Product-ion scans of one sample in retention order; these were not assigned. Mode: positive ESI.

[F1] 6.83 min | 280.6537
ions = {104.1059: 171, 124.9974: 207, 162.9496: 166, 172.9544: 166, 181.0237: 185, 184.0727: 999, 190.9642: 456, 216.9767: 231, 228.9788: 245, 240.1011: 385}

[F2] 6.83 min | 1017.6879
ions = {184.0732: 523, 339.2823: 115, 496.3368: 999, 497.3421: 211, 497.3811: 78, 522.3536: 880, 523.3606: 231, 544.3320: 112, 545.3480: 79, 1017.6865: 630}

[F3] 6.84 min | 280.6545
ions = {104.1064: 169, 125.0011: 533, 154.9436: 286, 172.9514: 172, 181.0245: 307, 184.0746: 999, 185.0769: 176, 190.9615: 429, 216.9769: 267, 240.0989: 601}

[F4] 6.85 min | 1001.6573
ions = {184.0734: 382, 339.2903: 121, 480.3124: 49, 504.3422: 41, 518.3187: 55, 522.3557: 999, 523.3566: 260, 544.3324: 59}

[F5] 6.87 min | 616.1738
ions = {141.1010: 63, 228.0240: 70, 284.2967: 76, 532.7674: 63, 544.1672: 51, 556.1599: 50, 557.1650: 309, 558.1648: 83, 614.1779: 67, 616.1760: 999}

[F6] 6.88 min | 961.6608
ions = {339.2894: 273, 340.2920: 87, 419.2510: 47, 462.2984: 155, 463.3045: 61, 480.3072: 999, 481.3111: 260, 482.3104: 46, 522.3547: 74}

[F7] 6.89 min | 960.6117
ions = {339.2883: 265, 340.2933: 57, 462.2962: 205, 463.2985: 55, 480.3067: 999, 481.3099: 295, 482.3135: 43, 482.3591: 192, 483.3627: 58}

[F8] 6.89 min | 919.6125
ions = {339.2867: 397, 397.2709: 229, 440.3120: 582, 441.3179: 137, 462.2964: 154, 480.3071: 999, 481.3113: 332, 482.3112: 150, 482.3602: 280, 483.3650: 195}

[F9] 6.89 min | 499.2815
ions = {104.1079: 104, 184.0736: 363, 361.2718: 99, 457.2003: 93, 459.2471: 999, 475.2137: 388, 476.2130: 120, 482.3526: 100, 496.3419: 154, 497.3483: 95}

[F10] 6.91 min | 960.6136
ions = {104.1059: 59, 339.2893: 270, 340.2927: 82, 462.2976: 176, 480.3059: 999, 481.3133: 320, 482.3601: 904, 483.3615: 250, 522.3541: 303, 523.3594: 106}

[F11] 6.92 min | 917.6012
ions = {339.2892: 332, 340.2917: 66, 419.2559: 47, 438.2970: 460, 439.3023: 76, 462.2952: 139, 480.3075: 999, 481.3127: 249, 482.3586: 442, 483.3640: 85}

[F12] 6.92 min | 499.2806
ions = {104.1051: 228, 184.0723: 664, 339.2871: 117, 441.2402: 226, 459.2458: 999, 460.2560: 199, 475.2128: 273, 478.3340: 110, 482.3608: 128, 497.3456: 118}

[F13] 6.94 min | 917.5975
ions = {104.1058: 55, 339.2900: 399, 340.2931: 165, 438.2948: 685, 439.3023: 117, 462.2948: 173, 480.3068: 999, 481.3135: 225, 482.3589: 879, 483.3630: 128}

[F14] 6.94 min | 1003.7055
ions = {104.1065: 59, 480.3447: 147, 481.3422: 63, 482.3585: 510, 483.3657: 76, 522.3540: 999, 523.3566: 244, 524.3600: 64, 1001.6956: 67, 1003.7061: 215}

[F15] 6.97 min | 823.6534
ions = {104.1064: 56, 184.0732: 999, 301.1382: 55, 504.3459: 70, 522.3516: 985, 523.3553: 256, 524.3611: 109, 545.3339: 65, 595.8411: 62, 728.2244: 57}

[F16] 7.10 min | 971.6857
ions = {104.1124: 54, 184.0708: 74, 365.3071: 82, 464.3112: 129, 506.3248: 219, 506.3547: 243, 508.2704: 100, 508.3741: 999, 509.3782: 165, 510.3555: 351}

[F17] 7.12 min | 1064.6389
ions = {310.3129: 42, 448.3071: 48, 464.3116: 999, 465.3188: 225, 466.3227: 198, 862.5666: 42}

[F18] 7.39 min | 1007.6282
ions = {341.3027: 268, 342.3047: 97, 421.2690: 82, 464.3130: 166, 465.3096: 82, 482.3223: 999, 483.3257: 214, 484.3302: 51, 524.3692: 69, 526.3049: 50}

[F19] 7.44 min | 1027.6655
ions = {184.0716: 152, 339.2955: 66, 341.3007: 129, 487.2860: 79, 524.3676: 411, 525.3686: 151, 526.3138: 78, 526.3722: 63, 546.3505: 999, 547.3568: 330}

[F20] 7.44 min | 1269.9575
ions = {482.3237: 885, 483.3244: 193, 524.3679: 999, 525.3755: 286, 546.3513: 260, 605.5541: 252, 746.6001: 158, 747.6116: 157, 768.5801: 161, 1269.9614: 338}

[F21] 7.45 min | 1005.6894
ions = {341.3069: 44, 464.3213: 51, 482.3207: 187, 483.3176: 67, 506.3635: 46, 524.3712: 999, 525.3743: 165, 526.2852: 41, 526.3782: 64}

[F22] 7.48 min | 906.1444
ions = {164.0639: 86, 184.0739: 106, 337.2788: 82, 342.3017: 84, 363.2826: 74, 627.5330: 999, 628.5308: 473, 629.5526: 477, 649.5290: 109, 906.1362: 250}

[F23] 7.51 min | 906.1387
ions = {361.2643: 98, 497.2608: 104, 625.5204: 115, 627.5347: 999, 628.5379: 823, 629.5453: 435, 630.5460: 163, 631.5668: 101, 904.5199: 115, 906.1321: 313}

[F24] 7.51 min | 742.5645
ions = {184.0718: 999, 603.5345: 191, 604.5334: 63, 605.5442: 220}

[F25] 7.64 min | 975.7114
ions = {104.1056: 47, 466.3257: 79, 508.3766: 477, 509.3853: 130, 510.2899: 74, 510.3890: 999, 511.3933: 205}

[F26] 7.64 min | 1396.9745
ions = {466.3294: 999, 467.3268: 150, 469.3445: 106, 508.3809: 90, 510.3930: 327, 511.3929: 150, 929.5515: 79, 931.6461: 94, 932.6565: 123, 1343.1061: 69}

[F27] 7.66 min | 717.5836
ions = {184.0721: 999, 185.0764: 42, 339.2863: 50, 577.5147: 157, 578.5224: 50, 717.5866: 55}

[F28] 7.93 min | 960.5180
ions = {120.0810: 401, 237.1229: 999, 683.3046: 146, 876.1304: 111, 889.9866: 148, 890.4882: 157, 925.8409: 145, 930.5079: 104, 955.5172: 106, 960.5076: 111}

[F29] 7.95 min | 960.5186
ions = {120.0810: 174, 237.1242: 999, 238.1243: 140, 555.2537: 185, 683.3112: 212, 782.3890: 155, 842.9566: 133, 881.4821: 140, 956.0420: 115, 960.5150: 215}

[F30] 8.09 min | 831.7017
ions = {184.0722: 999, 184.1016: 41, 185.0760: 200, 828.6884: 73, 829.6913: 44}

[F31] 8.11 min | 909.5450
ions = {184.0718: 420, 283.0157: 999, 284.0164: 85, 343.3139: 85, 627.5258: 126, 628.5466: 181, 629.5612: 221, 630.5481: 173, 653.5533: 90, 909.5401: 389}

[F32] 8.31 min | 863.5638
ions = {184.0742: 434, 283.0230: 79, 339.2907: 85, 389.1501: 80, 601.5146: 103, 602.5090: 207, 603.5327: 999, 604.5325: 400, 605.5438: 538, 606.5488: 117}

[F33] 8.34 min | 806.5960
ions = {146.9817: 108, 184.0731: 999, 185.0738: 97, 361.2736: 96, 362.2734: 60, 605.5421: 56, 625.5092: 114, 627.5308: 87, 749.5093: 65, 750.5146: 66}

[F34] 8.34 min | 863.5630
ions = {184.0727: 493, 185.0742: 115, 265.2563: 99, 337.3378: 78, 601.5197: 202, 602.5173: 150, 603.5322: 999, 604.5356: 494, 605.5425: 547, 606.5483: 145}

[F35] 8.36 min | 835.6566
ions = {146.9787: 75, 184.0735: 999, 361.2736: 125, 577.5166: 93, 652.5952: 96, 653.5673: 93, 776.5947: 75, 777.5863: 96, 833.6476: 86, 835.6533: 106}

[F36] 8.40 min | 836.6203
ions = {184.0729: 999, 185.0763: 62, 361.2734: 123, 362.2776: 69, 363.2883: 52, 474.3683: 73, 577.5147: 133, 653.5443: 102, 776.5916: 70, 836.6104: 130}

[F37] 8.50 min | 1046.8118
ions = {86.0960: 73, 184.0741: 119, 652.3315: 74, 683.4946: 168, 684.5050: 92, 742.5666: 999, 743.5753: 343, 744.5797: 269, 745.5820: 73, 1040.8785: 62}

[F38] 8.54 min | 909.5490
ions = {119.0807: 70, 184.0723: 999, 185.0767: 135, 283.0204: 341, 627.5305: 85, 628.5338: 121, 629.5505: 76, 630.5516: 95, 906.7239: 366, 909.5417: 336}

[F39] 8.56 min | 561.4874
ions = {86.0945: 102, 104.1074: 999, 124.9989: 191, 177.1632: 97, 184.0719: 999, 193.1565: 87, 240.1035: 245, 263.2402: 88, 501.3271: 202, 561.4810: 109}

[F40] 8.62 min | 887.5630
ions = {184.0729: 490, 269.2240: 68, 283.0142: 249, 341.3031: 455, 342.3011: 86, 627.5334: 999, 628.5386: 457, 629.5450: 426, 884.7148: 66, 885.7466: 55}

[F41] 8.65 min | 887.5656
ions = {177.1673: 97, 184.0732: 364, 283.0185: 170, 341.3083: 336, 395.3102: 93, 627.5370: 999, 628.5406: 391, 629.5460: 448, 630.5510: 148, 885.5381: 127}

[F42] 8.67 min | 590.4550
ions = {104.1070: 999, 105.1121: 64, 124.9989: 182, 181.0254: 42, 184.0730: 754, 185.0765: 60, 240.0972: 148, 588.4426: 146, 590.4554: 886}

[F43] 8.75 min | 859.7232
ions = {184.0728: 999, 185.0759: 128, 603.5331: 40, 856.7140: 122, 857.7112: 76}

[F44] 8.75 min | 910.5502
ions = {184.0727: 999, 283.0160: 339, 629.5259: 84, 651.5272: 116, 830.4401: 77, 906.7209: 82, 906.7554: 87, 907.7325: 169, 908.7579: 76, 910.5380: 157}

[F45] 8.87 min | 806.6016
ions = {146.9803: 77, 184.0725: 999, 185.0744: 73, 337.2695: 49, 361.2741: 168, 625.5149: 60, 749.4995: 71, 802.6693: 43, 804.6661: 48}

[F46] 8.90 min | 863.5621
ions = {111.1178: 110, 184.0731: 999, 185.0762: 105, 387.3134: 97, 601.5058: 209, 603.5284: 505, 604.5399: 213, 605.5426: 289, 746.6030: 153, 859.7350: 209}

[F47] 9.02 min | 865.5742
ions = {183.0659: 62, 184.0759: 999, 184.1900: 64, 185.0651: 103, 265.2539: 92, 603.5358: 337, 604.5425: 159, 605.5533: 205, 803.5458: 78, 862.6257: 126}

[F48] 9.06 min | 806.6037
ions = {146.9810: 257, 184.0726: 999, 185.0749: 74, 337.2749: 72, 361.2703: 176, 603.5285: 65, 625.5175: 172, 749.5096: 279, 750.5129: 82, 751.5246: 87}

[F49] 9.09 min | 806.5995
ions = {146.9811: 67, 184.0723: 999, 185.0753: 68, 337.2716: 47, 361.2726: 124, 625.5173: 72, 627.5280: 40, 749.5089: 96}

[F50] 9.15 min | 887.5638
ions = {184.0721: 999, 283.0174: 193, 341.3048: 272, 627.5314: 734, 628.5363: 347, 629.5452: 510, 630.5534: 265, 883.7239: 138, 884.7557: 141, 885.7527: 84}

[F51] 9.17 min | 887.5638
ions = {184.0742: 999, 185.0721: 142, 283.0204: 202, 341.3091: 224, 625.5324: 120, 627.5339: 676, 628.5378: 135, 629.5479: 526, 630.5433: 132, 884.7399: 102}

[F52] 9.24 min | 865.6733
ions = {155.0134: 79, 184.0724: 999, 186.0731: 79, 265.2574: 140, 338.2624: 76, 603.5334: 498, 604.5318: 434, 606.5538: 90, 862.6311: 80, 865.6825: 135}

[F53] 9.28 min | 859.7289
ions = {184.0725: 999, 185.0759: 101, 856.7162: 138, 857.7142: 70}

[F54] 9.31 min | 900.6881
ions = {146.9834: 67, 184.0735: 999, 185.0798: 171, 625.5106: 45, 627.5300: 54, 627.5657: 55, 841.6123: 99, 842.6077: 93, 843.6479: 43, 900.6935: 170}

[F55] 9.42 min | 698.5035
ions = {104.1158: 52, 184.0728: 326, 185.0776: 112, 186.0792: 71, 266.2820: 59, 279.2659: 103, 280.2731: 54, 337.2722: 198, 339.2878: 999, 364.2589: 262}

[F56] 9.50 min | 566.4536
ions = {104.1072: 999, 184.0736: 532, 281.2905: 104, 282.2795: 639, 283.2787: 115, 300.3133: 106, 309.3225: 177, 310.3096: 514, 311.3136: 169, 566.4555: 637}

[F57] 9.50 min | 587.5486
ions = {104.1051: 239, 184.0756: 383, 197.0395: 76, 252.2720: 116, 495.0746: 66, 505.2929: 61, 529.2949: 67, 529.3541: 173, 530.3655: 159, 587.5447: 999}

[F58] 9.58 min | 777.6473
ions = {184.0731: 999, 185.0758: 106, 361.2743: 161, 387.2878: 58, 389.3064: 79, 639.5700: 51, 773.6254: 80, 774.6359: 603, 775.6393: 438, 777.6476: 45}

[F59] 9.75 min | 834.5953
ions = {184.0731: 960, 185.0760: 92, 236.2370: 365, 264.2690: 446, 361.2728: 158, 474.4671: 187, 492.4768: 999, 493.4802: 312, 816.5848: 215, 832.5887: 91}

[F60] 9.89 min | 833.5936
ions = {184.0735: 999, 185.0771: 110, 361.2747: 82, 649.5184: 83, 650.5180: 64, 651.5231: 61, 773.5074: 92, 774.5139: 54, 831.7041: 56, 833.5862: 82}

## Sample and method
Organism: Homo sapiens
Mass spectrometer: maXis
Sample: extract: ethyl acetate and methanol; method: Bruker maXis Impact II, C18 reversed-phase LC-MS/MS; clinical group: cystic fibrosis; material: sputum
Project: Longitudinal CF Sputum Samples
Tags: Cystic Fibrosis
